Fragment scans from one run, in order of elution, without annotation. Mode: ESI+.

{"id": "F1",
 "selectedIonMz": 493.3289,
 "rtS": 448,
 "productMz": [493.3318, 184.0735, 242.1097, 433.2448, 217.1550, 491.3335, 413.3276, 245.0674, 233.0799, 179.1445, 247.2500, 474.1420, 225.1710, 385.1778, 199.1123, 185.1200, 260.1652, 337.1443, 194.0715, 299.0826, 277.1877, 189.1297, 357.1711, 201.1237, 387.2783, 386.8496, 243.2018, 301.1732],
 "RelativeIntensity": [10000, 3203, 1820, 1820, 1804, 1804, 1742, 1726, 1696, 1680, 1648, 1587, 1555, 1525, 1509, 1431, 1431, 1431, 1415, 1400, 1384, 1353, 1338, 1306, 1290, 1276, 1260, 1260]}

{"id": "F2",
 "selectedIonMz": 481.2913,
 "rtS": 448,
 "productMz": [481.2927, 479.3158, 210.1299, 322.1799, 180.1097, 272.1756, 303.2197, 197.1314, 383.2954, 465.2973, 227.1743, 419.2251, 201.0876, 294.1941, 277.2185, 178.1146, 214.1659, 219.1276, 315.3016, 363.2776, 437.2098, 479.3996, 317.0303, 431.3635, 427.3299, 181.1231, 203.1412, 407.3136],
 "RelativeIntensity": [10000, 1718, 1122, 1008, 894, 850, 850, 824, 815, 806, 771, 771, 754, 754, 710, 701, 684, 684, 684, 666, 657, 657, 640, 640, 631, 622, 613, 613]}

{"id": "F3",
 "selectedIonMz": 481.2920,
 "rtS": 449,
 "productMz": [481.2896, 478.3055, 410.6539, 239.2359, 263.1729, 197.0165, 245.2055, 249.1652, 201.1691, 377.6714, 429.0892, 479.4051, 239.0744, 228.1071, 207.1178, 474.0871, 251.0806, 479.3433, 313.0466, 330.1799, 346.8871, 246.1371, 413.2742, 193.1456, 213.1200, 389.0112, 281.1561, 466.3469],
 "RelativeIntensity": [10000, 1868, 1129, 1059, 1029, 999, 989, 989, 939, 919, 919, 899, 889, 879, 849, 839, 829, 799, 750, 750, 750, 739, 699, 679, 679, 679, 670, 670]}

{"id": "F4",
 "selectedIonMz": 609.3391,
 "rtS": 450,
 "productMz": [609.3422, 467.3723, 427.3559, 607.3229, 184.0751, 468.3828, 229.1503, 607.4093, 254.1969, 440.6870, 323.1795, 379.1201, 333.1719, 329.2084, 594.4603, 500.8684, 607.4585, 282.2713, 312.2696, 526.3859, 575.0369, 221.2296, 348.1514, 578.3063, 239.2387, 247.0628, 451.2616, 495.3431],
 "RelativeIntensity": [10000, 2399, 1593, 907, 833, 677, 483, 456, 396, 360, 333, 331, 309, 306, 298, 290, 287, 270, 270, 270, 268, 265, 262, 257, 254, 254, 254, 254]}

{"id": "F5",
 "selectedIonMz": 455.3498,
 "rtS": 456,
 "productMz": [453.3493, 203.1807, 287.1637, 209.1022, 227.1733, 184.0748, 240.1282, 455.3543, 255.2402, 254.1320, 191.1461, 293.2352, 241.1732, 295.2411, 389.3219, 252.1669, 208.1459, 211.1107, 191.1743, 235.1557, 263.1440, 200.0916, 257.1547, 334.2524, 434.3036, 255.1340, 187.1081, 237.1687],
 "RelativeIntensity": [10000, 9062, 8995, 8591, 8456, 7782, 7586, 7384, 7181, 7114, 6642, 6575, 6507, 6440, 6440, 6305, 6173, 6173, 5971, 5971, 5971, 5907, 5839, 5839, 5839, 5705, 5637, 5637]}

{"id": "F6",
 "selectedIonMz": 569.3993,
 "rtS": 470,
 "productMz": [569.4016, 549.3527, 315.1317, 533.3336, 532.4133, 495.3609, 281.0985, 273.0930, 329.0994, 531.3390, 539.2906, 297.2277, 423.3529, 229.0247, 418.2446, 215.1443, 281.1527, 535.3466, 199.1171, 263.1756, 299.0393, 408.1464, 553.3074, 184.0684, 312.2681, 513.3210, 244.1441, 513.3859],
 "RelativeIntensity": [10000, 1042, 662, 639, 622, 611, 561, 544, 544, 544, 544, 538, 527, 510, 510, 499, 471, 471, 460, 460, 460, 460, 448, 443, 437, 437, 432, 432]}

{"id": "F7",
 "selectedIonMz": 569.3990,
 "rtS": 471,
 "productMz": [569.4001, 531.3320, 239.0871, 567.3817, 344.9827, 227.1354, 422.1039, 179.1623, 385.2892, 526.3939, 211.1584, 361.1522, 288.1193, 256.0728, 413.2109, 237.1104, 213.1570, 351.3188, 482.3545, 531.2917, 523.3116, 229.1334, 308.1504, 470.3608, 539.2948, 513.3440, 549.1148, 184.0740],
 "RelativeIntensity": [10000, 2042, 1503, 1455, 1244, 1068, 1010, 974, 963, 963, 939, 939, 904, 880, 880, 869, 845, 845, 845, 845, 822, 798, 786, 786, 786, 775, 775, 751]}

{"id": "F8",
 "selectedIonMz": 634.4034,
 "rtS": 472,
 "productMz": [536.4300, 481.3912, 224.1666, 634.3991, 537.4313, 632.3988, 243.1717, 313.2738, 477.3966, 314.2759, 538.4285, 478.3958, 495.4122, 184.0824, 295.2453, 298.1971, 227.1800, 396.1765, 454.3070, 306.2319, 363.1546, 493.4178, 491.4254, 442.2910, 446.3007, 475.3105, 271.2424, 556.4184],
 "RelativeIntensity": [10000, 7856, 4792, 3557, 3115, 2988, 2812, 2698, 2307, 2119, 1942, 1727, 1715, 1703, 1488, 1488, 1425, 1425, 1425, 1349, 1311, 1248, 1236, 1185, 1172, 1172, 1147, 1135]}

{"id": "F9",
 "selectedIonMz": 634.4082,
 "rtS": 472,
 "productMz": [481.3850, 536.4285, 224.1665, 634.4003, 482.3902, 313.2722, 477.3920, 396.1698, 537.4314, 493.3894, 242.1744, 266.2977, 244.1624, 282.2823, 462.3932, 617.4200, 555.0806, 538.4297, 315.2767, 475.3395, 378.1664, 342.1111, 275.1924, 249.1899, 299.2018, 294.2840, 494.3826, 215.1320],
 "RelativeIntensity": [10000, 8823, 6450, 3242, 2991, 2834, 2500, 1902, 1732, 1707, 1241, 1108, 1102, 1083, 919, 913, 856, 800, 787, 781, 775, 768, 762, 743, 743, 737, 724, 706]}

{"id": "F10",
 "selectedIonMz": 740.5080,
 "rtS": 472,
 "productMz": [184.0741, 676.4524, 185.0762, 677.4529, 738.4626, 737.5054, 368.3587, 737.5446, 737.4428, 539.3623, 331.2265, 734.4319, 680.3598, 394.1925, 312.2243, 678.4566, 180.0667, 267.1652, 513.2756, 187.1121, 273.0868, 250.1642, 469.1680, 201.0749, 335.2417, 510.8545, 231.1021, 238.1057],
 "RelativeIntensity": [10000, 2408, 1410, 642, 535, 443, 433, 418, 390, 339, 324, 308, 303, 298, 296, 293, 288, 285, 275, 273, 263, 260, 257, 252, 252, 252, 247, 242]}

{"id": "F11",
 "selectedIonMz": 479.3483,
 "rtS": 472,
 "productMz": [225.0437, 479.3465, 299.0587, 477.2844, 285.0164, 281.0490, 450.3327, 223.0721, 209.0073, 234.0799, 300.0629, 268.0117, 381.3547, 223.1221, 359.2586, 383.3311, 449.2411, 355.0726, 224.0697, 183.1163, 203.1398, 315.2522, 379.3569, 190.9969, 381.2903, 425.3494, 307.1169, 355.2445],
 "RelativeIntensity": [10000, 6699, 3726, 2483, 2466, 2296, 2262, 2245, 1990, 1956, 1956, 1887, 1887, 1854, 1683, 1632, 1616, 1497, 1479, 1462, 1462, 1445, 1428, 1411, 1377, 1361, 1327, 1310]}

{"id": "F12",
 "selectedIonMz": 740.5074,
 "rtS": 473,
 "productMz": [184.0733, 676.4489, 677.4583, 738.4736, 368.3538, 678.4675, 737.4415, 725.5861, 216.1105, 429.2415, 213.1234, 377.1980, 737.3748, 261.1883, 641.3614, 263.2087, 315.2889, 737.5076, 287.1162, 535.3345, 560.3514, 681.4519, 686.3953, 248.1223, 367.2650, 433.1818, 545.3300, 271.1649],
 "RelativeIntensity": [10000, 1484, 1020, 885, 765, 592, 420, 369, 362, 355, 351, 341, 338, 331, 331, 320, 320, 320, 303, 303, 303, 303, 303, 300, 300, 296, 296, 293]}

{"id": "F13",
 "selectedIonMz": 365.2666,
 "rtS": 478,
 "productMz": [365.2636, 285.1609, 199.1098, 235.0902, 262.1034, 336.3402, 280.1886, 245.9365, 284.2668, 199.9644, 308.0674, 247.8652, 261.0982],
 "RelativeIntensity": [10000, 1117, 1091, 1077, 1051, 894, 815, 789, 749, 736, 710, 657, 447]}

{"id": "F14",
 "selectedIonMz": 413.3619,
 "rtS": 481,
 "productMz": [411.3616, 249.1611, 393.3214, 411.3269, 199.1459, 184.0722, 303.1313, 251.1783, 243.1807, 197.1274, 243.1369, 190.0965, 212.1550, 226.1841, 375.3080, 266.1649, 410.3494, 203.1780, 270.1951, 183.1129, 233.1918, 227.1815, 185.1313, 239.0345, 305.2215, 213.1647, 242.1635, 278.2095],
 "RelativeIntensity": [10000, 4526, 4446, 4248, 4170, 4092, 3933, 2983, 2727, 2312, 2134, 2114, 2114, 2114, 2075, 2056, 2056, 2036, 1937, 1917, 1897, 1838, 1818, 1818, 1818, 1798, 1798, 1759]}

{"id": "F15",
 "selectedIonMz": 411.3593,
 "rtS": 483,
 "productMz": [411.3562, 209.1315, 183.1133, 187.1479, 270.2468, 243.1732, 197.1315, 237.1594, 198.1333, 173.1437, 181.0963, 188.0827, 300.2454, 336.2829, 201.1253, 322.2612, 252.1861, 186.1378, 227.1886, 215.1747, 331.3117, 409.3562, 179.1783, 185.1355, 327.3275, 227.1527, 333.1691, 393.3573],
 "RelativeIntensity": [10000, 3406, 3174, 2874, 2209, 2159, 2109, 2043, 1943, 1877, 1727, 1711, 1644, 1594, 1578, 1528, 1495, 1462, 1462, 1412, 1412, 1412, 1378, 1378, 1362, 1329, 1329, 1329]}

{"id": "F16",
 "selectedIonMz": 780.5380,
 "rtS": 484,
 "productMz": [467.3704, 589.4823, 630.4124, 468.3769, 521.4150, 590.4861, 631.4169, 392.1841, 277.2167, 313.2712, 571.4709, 220.1684, 318.1428, 591.4879, 522.4189, 198.1469, 590.3838, 607.4930, 712.4957, 469.3777, 336.1568, 572.4686, 184.0740, 523.4287, 238.1829, 713.5010, 282.2792, 239.2395],
 "RelativeIntensity": [10000, 5386, 3940, 3037, 1609, 1587, 1361, 883, 837, 632, 620, 555, 532, 493, 457, 438, 427, 427, 417, 406, 360, 359, 344, 338, 317, 310, 306, 297]}

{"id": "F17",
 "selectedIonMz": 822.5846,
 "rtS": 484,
 "productMz": [184.0729, 822.5884, 650.4377, 185.0762, 772.5468, 773.5620, 186.0772, 651.4561, 704.4856, 589.4716, 754.5229, 339.2252, 491.3129, 774.4545, 211.1494, 787.5672, 819.5408, 467.3693, 525.4164, 501.3872, 613.4764, 732.4620, 371.1788, 205.1233, 403.2192, 652.4451],
 "RelativeIntensity": [10000, 1329, 1129, 953, 921, 729, 724, 464, 432, 388, 316, 248, 244, 244, 242, 242, 240, 236, 234, 228, 222, 212, 208, 206, 206, 204]}

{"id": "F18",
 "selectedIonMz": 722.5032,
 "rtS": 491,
 "productMz": [542.4403, 528.4246, 510.4170, 511.4148, 186.1112, 543.4473, 184.0739, 720.5090, 524.4193, 529.4288, 722.5114, 529.4553, 544.4504, 525.4337, 507.3985, 579.4150, 229.1446, 467.3776, 494.4124, 453.3512, 493.4044, 530.4407, 506.4160, 657.4600, 338.3399, 590.4834, 492.4020, 313.2723],
 "RelativeIntensity": [10000, 5786, 4417, 2737, 2308, 2229, 1976, 1661, 1602, 1401, 1233, 1221, 1154, 1069, 1052, 967, 906, 894, 858, 834, 834, 834, 828, 815, 810, 804, 792, 773]}

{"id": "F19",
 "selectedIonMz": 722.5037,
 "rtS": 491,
 "productMz": [542.4393, 528.4236, 543.4459, 467.3691, 510.4151, 186.1120, 184.0735, 494.4225, 519.4041, 720.4959, 507.4209, 720.9126, 492.4028, 389.2856, 645.3849, 529.4329, 356.3528, 511.4355, 509.4205, 205.1243, 589.4878, 413.3748, 191.1062, 481.3851, 355.2821, 361.1098, 625.5196, 247.1386],
 "RelativeIntensity": [10000, 7412, 4568, 3591, 3052, 2098, 1716, 1559, 1509, 1467, 1426, 1410, 1285, 1277, 1260, 1177, 1136, 1086, 1053, 1036, 1036, 1020, 1003, 995, 970, 970, 970, 895]}

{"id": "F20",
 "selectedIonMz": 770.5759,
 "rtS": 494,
 "productMz": [184.0706, 613.4907, 243.2083, 531.4050, 768.5176, 256.2184, 768.4882, 767.4984, 492.3745, 337.2768, 290.2461, 227.1282, 767.3995, 255.2123, 231.1716, 277.2193, 320.1784, 590.5115, 320.2555, 631.4937, 620.4819, 736.5358, 482.7624, 615.5250, 692.4225, 596.4609, 263.2000, 325.1004],
 "RelativeIntensity": [10000, 9104, 8101, 6852, 6126, 5486, 5319, 5208, 5180, 5123, 4845, 4817, 4763, 4678, 4483, 4401, 4344, 4205, 4148, 3675, 3621, 3565, 3454, 3454, 3147, 3118, 3091, 3091]}

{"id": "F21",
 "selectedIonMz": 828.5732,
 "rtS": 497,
 "productMz": [184.0726, 778.5418, 779.5391, 185.0757, 436.3380, 396.3445, 489.3558, 249.1839, 518.3271, 780.5401, 335.2540, 261.2187, 313.2844, 519.2825, 417.2962, 309.2076, 825.5300, 414.3548, 826.5757, 441.2449, 789.5654, 623.4305, 186.0766, 239.0510, 303.2321, 645.4760, 590.4733, 513.3805],
 "RelativeIntensity": [10000, 2402, 1094, 797, 720, 579, 369, 360, 344, 328, 323, 300, 291, 282, 275, 261, 256, 247, 245, 242, 240, 233, 231, 231, 231, 228, 226, 224]}

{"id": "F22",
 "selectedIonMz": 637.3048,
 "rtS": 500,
 "productMz": [581.2422, 552.2719, 525.1794, 393.0855, 582.2460, 337.0235, 553.2739, 526.1815, 469.1173, 551.2640, 579.2582, 637.3022, 607.2503, 479.2401, 583.2462, 394.0896, 537.2451, 493.2597, 580.2685, 527.1841, 547.2329, 295.1059, 550.2578, 635.3804, 239.0511, 548.2380, 608.2587, 576.3785],
 "RelativeIntensity": [10000, 6279, 3669, 3298, 2800, 1892, 1606, 1547, 1154, 996, 982, 920, 667, 649, 612, 515, 437, 432, 427, 422, 375, 337, 326, 255, 235, 227, 224, 217]}

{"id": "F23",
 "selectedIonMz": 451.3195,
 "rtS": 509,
 "productMz": [451.3186, 255.2084, 417.3357, 265.2029, 173.0603, 291.2223, 250.1166, 233.1493, 256.1283, 269.1887, 332.1825, 184.0938, 352.1986, 188.1356, 222.1163, 263.1634, 372.2805, 448.2961, 449.3726, 191.1083, 433.3055, 219.0955, 271.1599, 188.1556, 264.1939, 314.2479, 255.0677, 394.2884],
 "RelativeIntensity": [10000, 1163, 681, 478, 474, 422, 409, 392, 388, 383, 379, 370, 370, 362, 362, 357, 349, 340, 336, 332, 327, 323, 323, 319, 314, 302, 297, 293]}

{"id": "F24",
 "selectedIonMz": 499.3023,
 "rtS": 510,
 "productMz": [499.3011, 423.3233, 335.2224, 483.3479, 497.3589, 478.3637, 484.3702, 254.1391, 336.2159, 206.1128, 192.9828, 309.0398, 441.3470, 252.1293, 397.3586, 337.2152, 497.2959, 201.0919, 341.2370, 340.2657, 219.1371, 334.1165, 457.3390, 283.1297, 381.3188, 269.9767, 467.3198, 409.3383],
 "RelativeIntensity": [10000, 2377, 1445, 1368, 573, 511, 504, 461, 439, 365, 359, 328, 316, 309, 306, 291, 291, 266, 263, 260, 254, 254, 251, 244, 241, 238, 238, 235]}

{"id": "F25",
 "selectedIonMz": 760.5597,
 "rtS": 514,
 "productMz": [184.0736, 277.2137, 364.3187, 589.4730, 276.2338, 186.0732, 548.4700, 530.4553, 336.2879, 272.2595, 259.2020, 406.3321, 571.4689, 388.3184, 757.4746, 424.3407, 314.2736, 382.3297, 376.3242, 493.3901, 563.4821, 294.2451, 295.2489, 518.4544, 348.2928, 549.4641, 587.4599, 562.4843],
 "RelativeIntensity": [10000, 3413, 2979, 2563, 2482, 2301, 2249, 2203, 2045, 1835, 1804, 1752, 1730, 1692, 1661, 1602, 1594, 1526, 1390, 1346, 1346, 1323, 1271, 1196, 1180, 1121, 1121, 1098]}

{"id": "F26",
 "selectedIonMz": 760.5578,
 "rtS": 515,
 "productMz": [184.0724, 276.2351, 548.4703, 571.4741, 589.4817, 294.2431, 348.2859, 491.3685, 549.4702, 406.3255, 264.2331, 364.3222, 336.2885, 247.2024, 530.4523, 394.3307, 575.5088, 349.2359, 758.4792, 531.4594, 425.3546, 337.2942, 757.5258, 491.4160, 277.2177, 313.2768, 293.2105, 601.4748],
 "RelativeIntensity": [10000, 9873, 9800, 7485, 6045, 6016, 5986, 5859, 5112, 4385, 3743, 3586, 3428, 3386, 3386, 3228, 2930, 2886, 2656, 2571, 2428, 2415, 2314, 2257, 2172, 2157, 2014, 2014]}

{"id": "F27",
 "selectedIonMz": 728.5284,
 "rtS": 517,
 "productMz": [184.0746, 276.2312, 530.4537, 259.2048, 294.2404, 364.3211, 571.4724, 277.2154, 264.2307, 272.2592, 348.2879, 531.4680, 548.4619, 336.2877, 532.4664, 725.5050, 278.2184, 549.4628, 247.2049, 295.2459, 185.0762, 261.2223, 467.3625, 694.4970, 726.5068, 529.3885, 229.1917, 589.4890],
 "RelativeIntensity": [10000, 9395, 4834, 4722, 4575, 4409, 4243, 4197, 4177, 4170, 3904, 3447, 3186, 2888, 2729, 2344, 2245, 2178, 2065, 1846, 1606, 1600, 1573, 1527, 1500, 1461, 1361, 1334]}

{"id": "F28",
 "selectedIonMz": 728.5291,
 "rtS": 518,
 "productMz": [276.2320, 184.0746, 571.4699, 530.4583, 548.4726, 294.2408, 277.2325, 264.2291, 277.2150, 348.2859, 364.3228, 532.4651, 336.2906, 254.2517, 295.2409, 531.4584, 272.2597, 572.4715, 694.4839, 725.5048, 278.2171, 589.4744, 693.4957, 514.4653, 258.2178, 217.1946, 247.2081, 260.2326],
 "RelativeIntensity": [10000, 7456, 5640, 4492, 4060, 3884, 3433, 2871, 2600, 2316, 2305, 2223, 2108, 1992, 1899, 1824, 1685, 1355, 1355, 1355, 1338, 1302, 1302, 1262, 1199, 1193, 1118, 1111]}

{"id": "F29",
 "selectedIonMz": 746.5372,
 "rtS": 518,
 "productMz": [566.4769, 585.4855, 567.4783, 414.3148, 589.4822, 396.3107, 586.4891, 568.4606, 743.5089, 184.0754, 294.2437, 415.3191, 746.5360, 570.4804, 277.2114, 584.4958, 564.4335, 467.3829, 272.2561, 235.2081, 548.4543, 569.4603, 416.3224, 275.2003, 261.2245, 313.2711, 563.4176, 292.2276],
 "RelativeIntensity": [10000, 4209, 3921, 2927, 1820, 1777, 1593, 1484, 1266, 1262, 1220, 1048, 935, 893, 872, 868, 859, 830, 826, 805, 717, 641, 633, 600, 591, 591, 591, 579]}

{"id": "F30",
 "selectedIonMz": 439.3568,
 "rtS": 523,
 "productMz": [219.1749, 313.2557, 187.1497, 295.2400, 421.3484, 183.1146, 215.1841, 185.1310, 189.1623, 293.2267, 255.2121, 269.2274, 203.1856, 205.1191, 405.3166, 191.1829, 196.1253, 253.1556, 210.1412, 283.1701, 321.0024, 423.3519, 424.3614, 205.1582, 211.1078, 367.2171, 201.1691, 285.2268],
 "RelativeIntensity": [10000, 7461, 6113, 5889, 5703, 5308, 4856, 4297, 4111, 4050, 3865, 3782, 3740, 3533, 3347, 3245, 3203, 2810, 2727, 2644, 2644, 2561, 2500, 2479, 2396, 2356, 2294, 2190]}

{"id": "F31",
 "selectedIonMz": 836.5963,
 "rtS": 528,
 "productMz": [184.0744, 836.5936, 650.4396, 653.4753, 834.5047, 705.4904, 635.4653, 651.4443, 772.5451, 833.5611, 417.3309, 313.2674, 710.4194, 649.3414, 805.5670, 834.5776, 388.1866, 565.3964, 651.3962, 804.5677, 529.3372, 349.2343, 777.4510, 776.4573, 446.1979, 589.4138, 799.5175, 786.5251],
 "RelativeIntensity": [10000, 1595, 721, 683, 566, 492, 480, 439, 437, 392, 378, 351, 337, 332, 332, 323, 320, 303, 303, 296, 287, 279, 279, 275, 270, 270, 270, 263]}

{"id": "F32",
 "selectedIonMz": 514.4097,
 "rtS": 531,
 "productMz": [496.4043, 511.3422, 514.4065, 432.3860, 512.3754, 497.4001, 188.1547, 461.3904, 512.3441, 205.1925, 227.1075, 176.0946, 211.0567, 212.0620, 263.1584, 364.7882, 221.2266, 353.0034, 437.3640, 193.1945, 269.2327, 317.1275, 327.2958, 241.1378, 401.1102, 512.4199, 478.4076, 481.3459],
 "RelativeIntensity": [10000, 8042, 6958, 4548, 4216, 4067, 3826, 3796, 3464, 3252, 3223, 3042, 3013, 3013, 2922, 2922, 2800, 2800, 2800, 2742, 2742, 2710, 2710, 2681, 2620, 2620, 2561, 2561]}

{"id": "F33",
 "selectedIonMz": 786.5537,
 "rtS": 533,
 "productMz": [184.0741, 491.3753, 647.5233, 615.5005, 648.5280, 613.4752, 492.3765, 783.5009, 769.5549, 768.5583, 263.2417, 654.4180, 277.2238, 337.2755, 616.4967, 783.5482, 614.4767, 739.4753, 217.0683, 736.5081, 278.1207, 597.4670, 374.1443, 495.3112, 198.1469, 614.3855, 353.3071, 686.5018],
 "RelativeIntensity": [10000, 2563, 1008, 751, 614, 599, 558, 515, 504, 459, 454, 420, 403, 394, 385, 377, 355, 342, 310, 308, 306, 306, 293, 286, 284, 284, 280, 269]}

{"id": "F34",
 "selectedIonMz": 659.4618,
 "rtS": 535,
 "productMz": [389.2446, 297.1332, 657.4106, 657.5798, 502.3212, 447.2888, 245.2313, 255.1512, 639.4274, 626.3918, 320.1932, 621.4330, 233.1757, 507.3387, 505.3316, 201.0899, 656.6403, 325.2876, 506.3386, 411.3819, 491.3771, 599.4026, 313.1574, 316.1106, 450.3832, 563.4919, 583.3745, 331.2075],
 "RelativeIntensity": [10000, 8691, 6701, 6494, 6461, 5943, 5463, 5052, 4948, 4776, 4537, 4365, 4294, 4261, 4054, 4021, 3918, 3814, 3814, 3607, 3506, 3506, 3435, 3435, 3402, 3402, 3402, 3367]}

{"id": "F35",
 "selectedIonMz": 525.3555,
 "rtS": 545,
 "productMz": [523.3751, 449.3389, 525.3559, 450.3370, 443.2894, 493.3254, 211.0979, 494.3349, 264.1347, 265.1276, 264.1191, 495.3491, 207.1101, 311.2927, 461.3065, 444.2890, 243.2241, 307.2922, 203.1475, 186.0433, 229.1083, 197.1143, 275.2718, 324.2820, 212.1036, 496.3467, 522.5923, 468.3552],
 "RelativeIntensity": [10000, 8418, 6372, 3379, 3193, 2681, 1066, 1039, 894, 894, 871, 659, 648, 648, 626, 614, 609, 609, 586, 569, 553, 480, 464, 464, 458, 458, 458, 430]}

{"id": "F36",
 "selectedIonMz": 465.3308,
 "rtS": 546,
 "productMz": [465.3329, 381.3532, 225.1236, 286.2282, 410.3441, 463.3076, 447.3215, 449.2273, 433.3427, 195.1228, 278.1772, 218.1088, 450.3571, 175.1959, 177.1646, 287.1990, 279.2057, 367.2834, 283.2856, 291.1756, 400.3510, 191.1508, 415.2697, 211.1493, 219.1891, 234.1175, 183.1088, 205.1157],
 "RelativeIntensity": [10000, 1307, 787, 764, 764, 717, 671, 665, 630, 613, 602, 578, 555, 544, 532, 532, 521, 521, 503, 503, 503, 463, 457, 451, 439, 439, 422, 422]}

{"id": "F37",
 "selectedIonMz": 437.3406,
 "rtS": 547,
 "productMz": [437.3442, 213.1253, 217.1582, 419.3376, 217.1976, 191.1400, 259.2000, 422.3652, 324.2730, 263.1828, 191.1776, 323.2444, 435.3377, 409.3521, 269.1834, 297.2171, 175.1121, 199.1482, 234.2372, 336.2761, 337.2693, 282.1930, 349.2583, 273.2429, 234.1959, 237.1430, 243.1869, 204.1789],
 "RelativeIntensity": [10000, 2993, 2695, 2668, 2539, 2306, 2059, 1982, 1943, 1801, 1632, 1632, 1632, 1581, 1438, 1399, 1360, 1360, 1360, 1360, 1348, 1334, 1309, 1283, 1270, 1270, 1270, 1243]}

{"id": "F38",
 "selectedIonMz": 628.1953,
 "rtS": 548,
 "productMz": [355.0702, 285.0103, 299.0604, 225.0406, 356.0714, 357.0652, 281.0505, 266.1379, 359.0276, 223.0652, 267.0021, 301.0557, 287.0044, 373.0742, 463.3039, 341.0155, 248.1290, 625.4260, 300.0604, 224.0664, 227.0293, 382.2162, 303.0244, 570.3693, 430.0790, 431.0840, 220.1372, 626.4492],
 "RelativeIntensity": [10000, 5420, 4814, 4246, 3638, 2717, 2700, 2410, 2410, 2321, 1730, 1641, 1476, 1437, 1294, 1218, 1103, 965, 947, 836, 774, 756, 751, 747, 743, 734, 707, 703]}

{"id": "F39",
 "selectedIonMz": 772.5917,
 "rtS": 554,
 "productMz": [184.0735, 300.2899, 292.2635, 574.5201, 275.2379, 257.2281, 274.2534, 556.5095, 280.2645, 301.2935, 310.2708, 575.5211, 756.5515, 293.2618, 592.5275, 282.2809, 185.0768, 245.2297, 247.2418, 276.2404, 364.3187, 557.5128, 393.3557, 392.3488, 576.5241, 593.5266, 380.3161, 258.2293],
 "RelativeIntensity": [10000, 6675, 3472, 3167, 2595, 1847, 1606, 1230, 997, 988, 988, 980, 853, 781, 750, 673, 632, 602, 596, 438, 419, 418, 386, 337, 330, 265, 252, 246]}

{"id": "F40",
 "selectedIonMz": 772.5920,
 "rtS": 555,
 "productMz": [184.0742, 300.2890, 275.2352, 292.2645, 574.5210, 274.2531, 257.2256, 301.2974, 280.2659, 592.5296, 310.2756, 364.3189, 247.2389, 557.5195, 282.2774, 556.5065, 575.5242, 185.0789, 380.3183, 756.5517, 245.2250, 293.2592, 593.5317, 392.3472, 360.3237, 439.3587, 576.5262, 410.3644],
 "RelativeIntensity": [10000, 5410, 2961, 2262, 2241, 1708, 1409, 1173, 1140, 933, 922, 759, 742, 720, 673, 669, 607, 585, 504, 486, 479, 459, 441, 406, 386, 383, 373, 370]}

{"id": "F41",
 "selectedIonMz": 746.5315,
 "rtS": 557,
 "productMz": [587.5043, 588.5073, 261.2199, 589.5020, 317.2498, 327.2860, 685.4813, 253.2490, 262.2237, 413.2687, 184.0710, 743.4803, 243.2092, 744.5699, 591.2562, 296.2979, 409.3223, 304.2630, 746.5295, 305.2687, 413.3403, 235.2385, 744.5353, 744.4608, 440.2502, 318.2495],
 "RelativeIntensity": [10000, 3887, 898, 860, 770, 645, 447, 408, 403, 395, 363, 363, 361, 338, 327, 325, 324, 291, 266, 253, 246, 236, 225, 221, 219, 200]}

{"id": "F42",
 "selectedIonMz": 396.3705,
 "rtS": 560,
 "productMz": [213.1598, 199.1513, 201.1609, 241.1918, 255.2108, 215.1779, 200.1561, 185.1319, 227.1794, 289.2820, 283.2464, 189.1627, 256.2131, 173.1319, 394.3478, 184.1218, 186.1350, 287.2767, 201.1876, 215.1430, 202.1676, 217.1963, 327.3170, 394.3025, 219.2142, 250.2586, 255.1711, 242.1975],
 "RelativeIntensity": [10000, 7172, 5361, 5145, 4818, 4746, 3949, 3678, 3586, 2826, 2735, 2500, 2409, 2209, 2191, 2173, 2138, 2120, 1902, 1884, 1793, 1757, 1667, 1649, 1631, 1594, 1558, 1504]}

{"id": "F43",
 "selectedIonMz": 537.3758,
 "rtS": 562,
 "productMz": [537.3736, 453.3612, 281.1330, 299.3072, 459.3538, 226.1086, 487.3387, 454.3616, 313.2754, 225.1097, 217.1256, 461.2549, 255.1824, 534.4023, 282.2818, 181.1286, 191.1051, 481.3452, 194.0451, 216.0969, 227.0578, 232.0468, 522.3644, 184.0778, 325.1304, 203.1118, 248.1944, 209.1129],
 "RelativeIntensity": [10000, 4458, 1714, 1368, 1242, 1132, 1061, 991, 983, 959, 881, 881, 825, 818, 810, 794, 794, 786, 755, 747, 747, 699, 692, 645, 645, 637, 637, 629]}

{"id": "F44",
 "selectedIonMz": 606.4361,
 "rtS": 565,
 "productMz": [276.1591, 322.1650, 336.1775, 434.2883, 606.4351, 258.1493, 364.1744, 277.1654, 235.1357, 382.1833, 217.1231, 189.1265, 230.1540, 494.3087, 323.1674, 604.5062, 304.1601, 435.2912, 337.1794, 178.1279, 259.1545, 467.3753, 245.1169, 547.2690, 495.3102, 218.1201, 234.1469, 177.1281],
 "RelativeIntensity": [10000, 6992, 5537, 4504, 4197, 4192, 2494, 2419, 2196, 2090, 1772, 1443, 1373, 1210, 1205, 1177, 1098, 1061, 1014, 889, 884, 865, 861, 786, 688, 670, 623, 605]}

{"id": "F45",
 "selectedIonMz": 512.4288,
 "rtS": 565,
 "productMz": [509.3529, 510.3681, 373.3186, 237.0079, 218.0834, 466.3899, 259.2386, 175.1127, 243.2012, 290.1815, 494.4189, 494.3400, 420.3787, 283.2632, 510.2670, 263.2345, 322.2370, 388.1440, 233.0793, 476.4109, 382.2932, 340.3377, 427.2911, 479.3923, 480.2568, 475.3599, 339.2410, 315.1170],
 "RelativeIntensity": [10000, 8511, 2854, 2537, 2366, 2341, 2292, 2195, 2170, 2170, 2170, 2146, 2097, 2048, 2024, 2000, 2000, 1975, 1951, 1877, 1854, 1683, 1683, 1683, 1635, 1464, 1439, 1415]}

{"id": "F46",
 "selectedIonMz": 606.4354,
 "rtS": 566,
 "productMz": [276.1594, 336.1794, 322.1638, 434.2906, 235.1359, 258.1497, 217.1221, 606.4330, 364.1765, 382.1872, 277.1668, 259.1522, 435.2889, 494.3127, 337.1848, 323.1686, 304.1523, 199.1149, 189.1281, 448.3115, 294.1714, 190.1247, 236.1324, 365.1722, 207.1373, 250.1808, 295.1806, 496.2850],
 "RelativeIntensity": [10000, 9092, 8843, 5942, 4441, 4255, 4082, 3752, 3147, 2776, 2480, 2119, 2006, 1886, 1857, 1127, 1028, 992, 977, 901, 894, 740, 722, 682, 657, 646, 642, 609]}

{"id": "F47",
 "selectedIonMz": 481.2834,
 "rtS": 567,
 "productMz": [481.2857, 479.3502, 174.0793, 428.3539, 317.2871, 187.0571, 365.3134, 369.2712, 402.3747, 429.0854, 211.1098, 193.1402, 349.1843, 235.0509, 371.3820, 322.2266, 425.2667, 189.0591, 213.0517, 337.2950, 424.3112, 325.1740, 446.3070, 240.1184, 302.2891, 222.1120, 203.1837, 238.0907],
 "RelativeIntensity": [10000, 3499, 1273, 1060, 1040, 991, 972, 962, 952, 942, 914, 904, 875, 855, 816, 778, 768, 748, 739, 719, 719, 690, 690, 651, 651, 641, 612, 602]}

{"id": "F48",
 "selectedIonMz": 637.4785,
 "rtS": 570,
 "productMz": [381.2730, 223.1440, 177.0533, 441.2929, 423.2885, 353.2049, 465.3363, 382.2798, 553.4278, 335.1955, 424.2841, 578.4604, 363.2643, 269.1500, 311.1596, 251.1414, 395.2901, 335.2637, 252.1233, 205.1320, 635.4531, 311.2909, 577.4669, 526.3516, 270.1549, 307.2090, 329.1839, 525.3878],
 "RelativeIntensity": [10000, 7690, 6377, 6250, 5928, 5464, 5371, 4775, 4397, 3733, 3494, 3477, 3408, 3276, 3123, 2812, 2581, 2002, 1956, 1940, 1886, 1599, 1515, 1429, 1368, 1345, 1329, 1267]}

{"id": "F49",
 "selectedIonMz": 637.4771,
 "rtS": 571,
 "productMz": [381.2770, 423.2840, 269.1512, 223.1434, 465.3305, 441.2934, 553.4215, 311.1620, 353.2082, 363.2646, 577.4584, 637.4818, 493.4000, 335.1931, 251.1377, 382.2793, 395.2934, 335.2694, 311.2901, 525.3486, 329.1688, 252.1252, 635.4473, 177.0577, 554.4326, 354.2089, 466.3380, 224.1446],
 "RelativeIntensity": [10000, 7993, 6538, 6040, 5674, 5610, 4578, 4185, 4053, 3867, 2347, 2307, 2234, 2094, 1963, 1849, 1849, 1642, 1416, 1411, 1398, 1334, 1262, 1221, 1090, 1081, 1000, 963]}

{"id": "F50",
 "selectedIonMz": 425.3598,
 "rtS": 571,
 "productMz": [425.3603, 393.3523, 275.2753, 229.1550, 411.3608, 331.2939, 199.1127, 380.3937, 173.1320, 423.3682, 199.1473, 423.3182, 255.2061, 193.1959, 370.3152, 213.1622, 383.3438, 185.1292, 191.1492, 203.1480, 270.1876, 317.2801, 197.1366, 207.1210, 239.1624, 205.1983, 228.1416, 404.3356],
 "RelativeIntensity": [10000, 712, 609, 564, 537, 519, 411, 394, 364, 349, 336, 321, 286, 273, 273, 271, 261, 246, 246, 246, 238, 228, 223, 218, 218, 211, 208, 201]}

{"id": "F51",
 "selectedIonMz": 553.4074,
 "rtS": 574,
 "productMz": [553.4069, 550.6292, 241.1411, 297.1696, 243.1560, 521.3903, 172.1010, 295.2495, 313.2742, 245.2213, 242.1474, 186.1171, 551.3652, 173.1235, 469.3721, 239.1315, 228.1266, 447.1292, 536.5021, 446.3484, 522.3862, 378.3635, 276.0929, 219.1492, 263.2604, 551.5513, 331.2555, 255.0993],
 "RelativeIntensity": [10000, 1461, 1031, 971, 706, 523, 463, 460, 452, 448, 437, 433, 426, 415, 415, 392, 377, 370, 370, 362, 355, 351, 347, 344, 340, 336, 329, 321]}

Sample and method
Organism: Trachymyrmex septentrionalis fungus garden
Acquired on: maXis
Material: fungus garden
Extract: dichloromethane/methanol
Method: C18 reversed phase, ESI, maXis Q-TOF
Study: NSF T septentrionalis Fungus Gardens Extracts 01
